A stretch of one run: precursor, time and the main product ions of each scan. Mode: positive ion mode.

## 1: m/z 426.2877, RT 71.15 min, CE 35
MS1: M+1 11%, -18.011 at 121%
50-100%: [407.6884, 408.3114]
15-50%: [243.2434, 315.2180, 335.3965, 336.7157, 354.2904, 357.2847, 366.2247, 377.3794, 385.1845, 403.0531, 409.3145, 416.8642]
4-15%: [148.8076, 213.1035, 221.1463, 237.2914, 281.2958, 325.0922, 338.3471, 344.2965, 381.8671, 389.0242, 390.9966, 395.1988, 396.0371, 417.7483]

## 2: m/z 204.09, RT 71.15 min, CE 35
50-100%: [143.9841, 167.9251]
15-50%: [113.9796, 125.9436, 137.8876, 156.0223, 186.0010]
4-15%: [95.8950, 145.0138, 150.0117]
0-4%: [96.9500, 109.8871, 126.9447, 162.0929, 187.0359]

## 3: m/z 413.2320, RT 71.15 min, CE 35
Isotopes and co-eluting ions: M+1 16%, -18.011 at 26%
50-100%: [395.2815]
4-15%: [201.1237, 240.3042, 255.2785, 263.0995, 269.1852, 271.2813, 276.0038, 277.2216, 282.0279, 285.2899, 297.1851, 299.2659, 301.2069, 311.2830, 313.2679, 325.3250, 327.2367, 339.2937, 353.3721, 367.1772, 369.6727, 377.2312]
0-4%: [237.1681, 303.3145, 308.0423, 364.8918, 396.4314]

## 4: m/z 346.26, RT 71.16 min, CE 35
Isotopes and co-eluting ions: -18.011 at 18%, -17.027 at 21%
50-100%: [328.0799]
15-50%: [127.1381, 174.9536, 227.1531, 253.2910, 267.0228, 279.2604, 293.3000, 311.1502, 315.2575, 328.9622]
4-15%: [146.9779, 151.1289, 193.1948, 205.1101, 207.0672, 223.2621, 233.0957, 239.0140, 250.2705, 251.1908, 257.9765, 269.2613, 274.3318, 281.1870, 287.0199, 299.8777, 336.8885]

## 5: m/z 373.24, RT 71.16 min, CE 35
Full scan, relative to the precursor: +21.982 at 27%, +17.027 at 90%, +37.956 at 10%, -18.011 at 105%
50-100%: [355.2433]
15-50%: [282.8523, 313.2327, 337.1910, 342.2497]
4-15%: [173.0209, 191.0350, 197.0819, 211.0375, 213.0287, 241.2732, 261.1396, 273.3192, 281.8663, 291.1047, 293.1939, 297.0894, 332.3733, 339.2767, 341.2673]
0-4%: [162.9522, 242.8240, 265.2810, 277.1836, 287.3100, 288.7428, 299.0663, 327.2578]

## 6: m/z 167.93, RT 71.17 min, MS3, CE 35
50-100%: [126.0059, 150.0938]
15-50%: [110.1046]

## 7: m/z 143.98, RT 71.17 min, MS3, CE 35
50-100%: [126.0353]

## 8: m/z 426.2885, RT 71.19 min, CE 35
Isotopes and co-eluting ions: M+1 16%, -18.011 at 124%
50-100%: [408.2407, 409.0933]
15-50%: [146.9151, 209.1173, 211.2036, 309.3065, 378.2452, 381.3910, 391.0693]
4-15%: [160.8019, 180.0927, 190.9847, 238.7996, 270.0778, 314.9984, 326.0615, 332.3197, 337.3149, 343.0148, 367.1741, 368.2274, 376.8662, 385.4178, 390.1314, 397.1319]

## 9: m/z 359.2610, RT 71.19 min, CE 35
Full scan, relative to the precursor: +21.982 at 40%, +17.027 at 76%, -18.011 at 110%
50-100%: [341.3791]
4-15%: [265.2805, 309.9529, 313.2652, 323.3596, 331.2900, 340.7456]
0-4%: [165.0151, 167.8676, 185.1776, 197.0221, 328.3273, 342.1834, 350.2350]

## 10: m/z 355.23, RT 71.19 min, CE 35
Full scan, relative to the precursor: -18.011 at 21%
50-100%: [337.2348]
4-15%: [187.1486, 309.3547, 313.8026, 327.3056]
0-4%: [129.0372, 201.0937, 243.2343, 253.2374, 254.8858, 261.2282]

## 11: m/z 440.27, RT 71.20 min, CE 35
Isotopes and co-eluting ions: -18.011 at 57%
50-100%: [422.0588]
15-50%: [159.1879, 199.0933, 387.1831, 404.4529, 405.1302]
4-15%: [140.9633, 143.0817, 189.9893, 195.1286, 202.1297, 205.0231, 211.1927, 233.9335, 243.1693, 269.1797, 271.0490, 330.2389, 339.3218, 340.1551, 366.3704, 371.2115, 374.9429, 382.1107, 394.9399, 403.1984, 409.4273, 422.7727]

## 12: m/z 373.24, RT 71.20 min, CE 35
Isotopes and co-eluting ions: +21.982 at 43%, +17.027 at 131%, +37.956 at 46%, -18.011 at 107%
50-100%: [355.3609]
15-50%: [279.3226, 327.0160, 337.2765, 354.7301]
4-15%: [130.9364, 147.0858, 151.0898, 157.0817, 173.1614, 200.8632, 261.1442, 271.1809, 287.0644, 301.2953, 309.1241, 312.9800, 327.6683, 335.3374, 356.1666]
0-4%: [142.9533, 200.1523, 243.1843, 253.0229, 273.1800, 315.3783, 346.4161, 357.2255]

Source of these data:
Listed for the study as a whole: food metagenome, blank sample
MS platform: LTQ-FT (Thermo Fisher Scientific)
Sample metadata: organism: food metagenome; food: Lactic acid bacteria beverages
Project: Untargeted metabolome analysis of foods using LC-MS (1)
